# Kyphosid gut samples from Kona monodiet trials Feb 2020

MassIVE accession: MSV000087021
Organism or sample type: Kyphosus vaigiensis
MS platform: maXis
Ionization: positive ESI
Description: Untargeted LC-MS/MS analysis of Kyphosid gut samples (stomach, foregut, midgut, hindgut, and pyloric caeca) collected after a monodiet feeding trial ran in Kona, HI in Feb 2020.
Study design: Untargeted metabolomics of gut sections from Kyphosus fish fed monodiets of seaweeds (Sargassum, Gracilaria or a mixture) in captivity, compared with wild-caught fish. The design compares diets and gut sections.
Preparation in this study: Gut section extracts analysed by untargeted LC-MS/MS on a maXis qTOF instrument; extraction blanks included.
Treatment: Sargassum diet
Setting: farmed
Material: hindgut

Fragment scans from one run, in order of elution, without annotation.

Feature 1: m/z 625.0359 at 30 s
393.9706	3
413.9772	2
455.9876	2
475.9944	3
477.9896	5
540.0062	12
558.0172	4
622.0292	100
623.0321	18

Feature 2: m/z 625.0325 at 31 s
393.9709	3
413.9779	2
455.9873	2
475.9936	3
477.9899	5
540.0066	13
558.0170	4
622.0290	100
623.0320	18

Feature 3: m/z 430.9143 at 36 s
90.9674	77
158.9588	100
159.9637	4
164.9155	7
226.9490	51
232.9046	7
300.8906	3

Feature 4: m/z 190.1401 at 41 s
84.0720	5
85.0554	26
95.0414	5
98.0878	4
144.1322	100
145.1346	7
190.1403	97

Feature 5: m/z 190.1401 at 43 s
84.0709	6
85.0187	2
85.0553	39
95.0397	7
126.0854	7
144.1322	100
145.1358	5
190.1399	91

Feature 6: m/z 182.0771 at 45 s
77.0286	4
91.0453	100
92.0485	4
93.0595	2
94.0193	4
95.0402	35
96.0446	2
97.9603	4
103.0457	4
107.0413	14
109.0558	3
112.0325	6
113.9564	2
118.0589	4
119.0418	57
120.0463	5
121.0580	2
123.0366	28
131.0114	2
131.9674	2
136.0694	48
137.0714	4
138.9561	2
147.0394	8
174.9803	5

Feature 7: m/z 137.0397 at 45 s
82.0310	7
88.9265	8
90.9068	7
91.0454	23
91.9148	6
92.0164	9
92.9984	8
94.0314	19
106.9399	28
107.0393	10
110.0276	74
112.0339	10
119.0273	71
120.0125	6
120.0297	7
137.0396	100

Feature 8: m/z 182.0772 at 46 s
77.0283	5
91.0449	100
92.0483	5
95.0401	44
97.9602	18
105.0377	7
107.0412	24
109.0570	8
112.0320	15
113.9555	14
118.0570	10
118.9355	7
119.0419	76
123.0371	44
124.0387	6
130.9590	7
131.9661	5
136.0697	49
136.9231	4
137.0720	8
138.9596	5
140.9429	4
147.0369	6
165.0472	4

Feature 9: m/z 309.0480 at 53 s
98.9725	4
100.9829	100
110.9672	10
112.0427	11
113.0274	4
118.9947	24
128.9801	93
137.0039	4
145.0118	7
146.9903	99
163.0221	5
165.0027	91
167.0116	4
173.0076	39
174.0092	8
174.9870	8
183.0132	80
184.0179	4
191.0189	37
193.0028	4
195.0008	4
200.9998	4
201.0240	6
209.0301	46
210.0350	5
219.0138	13
237.0270	15
255.0362	13

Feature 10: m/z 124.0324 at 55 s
78.0240	86
79.0309	11
80.0397	100
81.0435	10
96.0359	31
97.0390	3
106.0199	3
111.0243	4
113.0003	5
122.0168	5
124.0326	96

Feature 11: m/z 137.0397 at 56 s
82.0302	10
91.0451	10
92.0149	12
93.0000	2
94.0312	15
95.0353	3
107.0408	5
110.0272	63
111.0289	4
112.0317	4
119.0281	86
120.0124	4
120.0305	5
137.0395	100

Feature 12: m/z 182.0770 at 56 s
77.0283	3
91.0453	100
92.0486	6
95.0405	39
96.0429	3
103.0455	2
107.0412	16
109.0563	2
118.0579	7
119.0420	59
120.0459	4
123.0372	46
136.0695	60
137.0729	6
147.0384	8

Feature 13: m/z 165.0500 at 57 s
77.0281	12
84.9497	19
91.0452	49
92.0483	8
94.0321	7
95.0400	100
101.0022	7
103.0479	4
105.0376	8
109.0565	8
119.0419	40
121.0576	5
123.0367	44
124.0405	9
135.0223	5
137.0240	6
147.0385	4
149.0377	14

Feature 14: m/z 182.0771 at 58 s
77.0284	5
91.0453	100
92.0485	6
95.0405	39
96.0440	3
103.0464	2
105.0359	2
107.0412	17
109.0567	4
117.0500	2
118.0581	6
119.0419	52
120.0456	5
123.0372	39
136.0695	49
137.0730	4
147.0381	6

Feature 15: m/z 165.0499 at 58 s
77.0283	23
79.0452	4
84.9506	10
91.0452	50
94.0334	9
95.0406	100
96.0453	8
100.9990	4
103.0463	10
105.0363	16
109.0557	6
119.0415	32
123.0370	44
124.0397	6
147.0387	5
149.0402	5

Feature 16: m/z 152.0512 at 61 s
82.0294	5
86.9826	4
92.9984	4
104.9946	4
107.0270	4
110.0280	39
128.0413	4
134.0421	4
135.0235	100
136.0267	8
152.0515	31

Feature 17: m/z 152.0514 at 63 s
80.0155	5
82.0319	4
86.9845	4
92.9996	4
104.9944	3
107.0260	5
109.0442	4
110.0273	55
111.0299	6
128.0396	3
134.0420	5
135.0236	100
136.0262	8
152.0519	31

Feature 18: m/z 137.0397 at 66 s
82.0305	11
92.0153	8
93.0004	4
94.0318	14
110.0272	75
111.0294	3
119.0280	61
120.0110	8
120.0310	6
137.0404	100

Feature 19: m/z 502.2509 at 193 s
86.0865	13
129.0967	7
136.0711	4
157.0930	10
159.0713	5
163.0668	13
171.1049	7
173.0550	4
185.0888	21
185.1610	4
197.1256	10
203.0993	4
215.1363	27
216.1408	6
242.1073	6
243.1283	4
247.1090	5
260.1226	100
261.1254	5

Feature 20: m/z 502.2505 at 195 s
86.0874	10
102.0452	3
110.0642	5
127.0762	4
129.0989	5
155.0742	5
157.0917	12
158.0937	7
163.0673	19
167.0755	3
173.0520	6
173.1216	6
185.0883	30
185.1218	5
187.1037	8
197.1252	10
201.1211	6
212.0978	6
215.1347	38
216.1382	9
229.1164	4
242.1110	5
243.1303	5
247.1075	7
260.1218	100
261.1244	13

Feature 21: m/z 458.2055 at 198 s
84.0347	6
86.0864	26
101.0591	5
102.0492	5
110.0633	25
120.0746	6
128.1013	5
129.0966	10
147.0711	8
155.0794	4
156.0718	30
157.0759	5
157.1202	3
159.0722	4
159.1077	5
171.0660	4
173.1245	100
174.1281	13
175.0630	4
183.1111	3
185.0892	4
187.1043	5
187.1437	6
199.1766	8
200.1365	3
201.1195	10
215.1354	5
221.0987	6
228.1331	4
229.1186	6
249.0965	4
267.1067	17
285.1154	10
396.1528	4

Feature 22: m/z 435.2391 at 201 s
84.0350	10
84.0723	10
86.0866	14
101.0617	11
110.0633	45
129.0948	16
140.0649	59
141.0971	14
143.1115	19
147.1069	22
155.0758	10
162.0970	12
168.0618	23
169.0948	28
173.0889	10
173.1255	9
183.1456	40
185.0890	19
187.1416	12
199.1060	19
203.0987	100
204.1027	14
211.1413	29
215.1365	35
226.1508	11
227.1007	14
231.0961	48
244.1635	88
245.1690	14
267.1079	10
313.1853	15
325.1867	31
356.1434	10
358.2055	13
396.1518	12
396.2207	14

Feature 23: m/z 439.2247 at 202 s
110.0636	100
111.0684	7
120.0738	7
129.0956	4
141.0953	4
143.1128	36
156.0711	13
162.0981	18
169.1306	4
171.1076	8
190.0934	6
199.1038	35
203.0989	4
215.1361	55
216.1392	9
221.1004	23
222.1011	5
227.0996	32
235.1166	15
239.1129	7
249.0960	9
267.1070	18
268.1097	4
295.1032	5
317.1761	4
328.1518	5
334.1852	5
352.1978	8
354.1713	16
354.6700	6
356.1455	23
357.1493	5
368.1570	4
378.1406	21
396.1518	18
424.1448	11

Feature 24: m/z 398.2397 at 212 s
84.0346	6
86.0869	100
98.0533	7
110.0639	9
112.0801	13
116.0635	8
120.0736	17
136.0679	14
141.0952	20
142.0994	8
142.1182	10
147.1044	10
157.1017	8
157.1288	9
158.0881	14
169.0917	14
175.1147	58
187.1039	14
187.1416	26
188.1405	7
195.1169	8
199.1065	15
199.1769	78
200.1100	7
200.1798	7
215.1341	9
226.1153	7
227.1009	23
227.1738	20
244.1246	10
245.1123	9
255.1414	12
287.1365	15
341.1839	16
366.1756	7
384.1871	23

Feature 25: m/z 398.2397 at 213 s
86.0873	100
98.0491	5
110.0638	20
116.0629	11
120.0726	14
127.0787	6
129.0983	9
141.0948	26
143.1124	9
147.1056	6
157.1290	15
158.0857	8
169.0926	14
173.1243	8
175.1150	47
187.1384	10
195.1102	8
197.1272	6
199.1015	14
199.1780	38
213.1206	8
226.1167	5
227.1011	31
227.1719	13
269.1212	8
287.1375	13
296.1689	6
324.1570	6
340.1607	5
341.1815	7
342.1694	5
384.1884	22
385.1934	6

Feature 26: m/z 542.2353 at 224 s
86.0873	12
110.0637	100
111.0656	5
120.0759	7
129.0948	5
133.0524	6
136.0705	10
171.1089	12
173.1257	9
181.1028	15
183.1092	8
186.1166	6
187.1386	6
188.0639	6
197.0964	5
199.1029	7
201.1195	6
205.0932	12
207.0877	5
209.1004	19
213.1570	6
215.1364	8
217.0785	7
219.0860	6
221.0989	7
225.0959	6
227.1022	11
239.1126	14
249.0960	49
250.0976	10
267.1062	73
268.1075	7
310.1512	6
338.1415	16
339.1496	7
542.2322	13

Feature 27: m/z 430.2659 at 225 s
83.0508	10
84.0350	15
86.0872	58
101.0627	11
110.0615	4
113.0630	9
116.0619	4
120.0734	5
129.0592	27
129.0941	5
141.0599	18
152.1019	12
155.0772	4
156.0737	4
157.1278	4
159.1091	6
169.1288	23
171.1085	4
173.1246	9
183.1481	4
189.1204	21
196.1410	100
197.1252	91
198.1266	12
199.1792	7
201.1209	7
214.1523	80
215.1546	12
224.1360	34
225.1333	6
227.1721	4
242.1483	17
302.2062	5
337.2226	5
412.2556	10
413.2560	4

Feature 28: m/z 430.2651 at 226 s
83.0495	10
84.0345	26
84.0706	7
86.0871	70
87.0910	10
101.0632	7
102.0469	11
110.0649	8
113.0639	12
120.0738	14
129.0594	20
129.0967	10
136.0694	9
141.0611	12
143.1108	14
152.1032	11
169.1272	22
171.1065	7
173.1223	13
183.1077	14
187.1053	8
189.1205	33
196.1413	98
197.1237	100
198.1257	13
200.1356	14
201.1184	9
214.1520	92
215.1345	13
215.1561	15
224.1360	45
225.1361	14
229.1146	7
242.1443	13
243.1272	9
355.2327	7

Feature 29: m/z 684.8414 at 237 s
86.0865	19
129.0963	10
136.0688	13
141.0973	23
142.1014	11
169.0927	82
170.0984	12
173.1233	26
185.1618	21
187.1056	12
190.0800	20
201.1199	20
213.1590	11
215.1360	16
217.1299	19
220.0888	17
226.1533	26
228.1317	18
229.1529	76
245.1304	11
258.1061	12
282.1792	40
303.1659	17
340.1858	10
341.1460	13
381.2509	14
387.1959	10
396.2255	22
440.2126	15
454.2295	11
458.2180	19
471.2564	100
472.2531	28
519.2197	11
622.0260	14
682.4219	12

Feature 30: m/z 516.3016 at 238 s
86.0876	44
102.0464	8
110.0621	9
120.0739	21
129.0954	10
132.0955	14
143.1125	10
155.0771	8
157.0923	11
157.1290	100
158.1332	9
171.1058	10
173.0887	47
173.1232	27
181.1059	7
183.1096	8
185.1241	77
185.1578	11
187.1049	13
188.0677	7
191.0846	10
197.1229	18
201.0842	44
201.1201	13
209.1007	19
215.0967	7
215.1340	9
217.1167	12
229.1195	10
229.1506	26
243.1327	43
244.1334	9
256.1644	20
300.1878	7
332.1798	9
437.2113	10

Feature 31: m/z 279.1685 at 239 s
84.0343	3
86.0870	13
103.0468	10
110.0623	5
120.0734	100
121.0776	10

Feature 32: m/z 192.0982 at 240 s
106.0561	8
107.0430	9
108.0734	19
122.0543	12
132.0726	4
134.0537	24
135.0388	8
149.0783	6
150.0852	49
151.0880	6
164.0637	5
181.0702	20
192.0975	100

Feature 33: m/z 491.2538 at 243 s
84.0348	7
86.0873	15
102.0464	5
104.0443	16
120.0740	8
127.0781	4
129.0949	4
132.0958	24
133.0993	4
136.0699	9
141.0981	5
155.1115	8
158.0942	44
159.0944	6
160.0902	4
183.1078	5
188.0667	4
197.1250	29
200.1358	6
201.1198	27
203.1176	100
204.1212	14
205.0937	4
205.1140	6
215.1342	7
225.1201	6
229.1162	14
229.1537	6
230.1198	4
231.1123	19
232.1160	5
243.1315	54
244.1351	8
261.1437	6
263.1379	4
360.1589	4

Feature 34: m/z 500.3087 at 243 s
86.0871	33
87.0910	4
116.0639	31
120.0746	10
129.0601	5
129.0943	5
136.0706	9
155.0751	5
157.1292	8
159.0700	4
169.0883	4
169.1300	5
173.1241	100
174.1272	8
183.1057	4
183.1481	4
185.1262	5
187.1033	29
187.1393	6
196.1418	5
197.1250	21
197.1616	4
199.1781	6
201.1201	96
202.1242	5
214.1522	7
215.1358	13
225.1182	4
227.1689	6
229.1511	8
243.1315	7
263.0878	14
269.1832	8
272.1574	4
314.2077	37
385.2467	8

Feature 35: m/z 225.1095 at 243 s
77.0274	5
91.0458	33
92.0489	3
93.0616	10
95.0400	5
105.0380	3
105.0614	5
107.0408	5
107.0776	4
121.0581	95
122.0630	6
123.0750	3
125.0895	3
135.0742	100
136.0768	10
137.0826	2
139.0694	13
149.0909	16
153.0879	3
161.0906	6
163.0710	14
165.0840	4
177.0870	3
181.0812	28
195.0975	17

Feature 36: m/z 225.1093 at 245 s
77.0285	4
78.0295	2
79.0443	2
81.0575	2
91.0460	20
93.0616	5
95.0404	2
105.0624	5
107.0770	5
117.0605	3
119.0786	2
121.0576	89
121.0925	4
122.0622	7
123.0747	2
133.0953	2
135.0745	100
136.0780	7
139.0695	15
149.0904	15
161.0895	3
163.0710	9
165.0846	6
181.0796	10
182.0862	3
195.0978	10
207.0970	2

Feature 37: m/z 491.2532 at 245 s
84.0359	6
86.0872	33
104.0434	9
120.0735	20
130.0588	6
132.0961	13
136.0703	15
155.1116	6
157.1265	6
158.0939	26
159.0905	8
169.0933	8
173.1232	5
183.1058	8
188.0678	6
197.1247	40
199.1768	5
200.1360	8
201.1203	48
203.1163	100
215.1323	8
217.1313	5
229.1163	13
231.1128	21
243.1295	45
244.1319	19
247.1100	10
258.1423	8
261.1440	7
262.1173	5
263.0861	8
263.1367	7
265.1012	11
360.1572	7
370.2044	5

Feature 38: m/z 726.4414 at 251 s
86.0868	6
136.0722	5
143.1074	4
171.1096	6
171.1448	18
189.0837	4
197.1227	10
199.1404	29
200.1437	7
201.0831	11
201.1214	5
215.1421	5
225.1620	5
229.1180	13
229.1509	40
230.1561	13
243.1319	5
270.1823	6
272.1666	4
282.1423	6
300.1544	25
301.1530	5
312.1896	5
328.1857	40
329.1949	7
348.1967	6
371.2301	14
372.2391	4
381.2138	6
399.2225	100
400.2278	24
401.2215	6
470.2955	9
471.2936	4
498.2931	38
499.2931	13

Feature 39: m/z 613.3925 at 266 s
86.0874	10
120.0735	3
136.0685	3
141.0970	2
169.0945	4
173.1239	28
174.1281	4
183.1130	2
185.0898	2
185.1252	4
188.0711	2
197.1229	3
201.1200	51
202.1232	7
215.1322	3
227.1712	3
229.1158	3
229.1519	100
230.1560	17
254.1485	5
269.1822	3
272.1688	2
296.1947	2
300.1906	10
314.2066	49
315.2088	7
385.2447	11

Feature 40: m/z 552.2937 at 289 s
86.0866	5
104.0989	28
124.9918	3
184.0696	100
185.0736	5
277.1777	3
534.2837	8
535.2859	3
552.2916	38
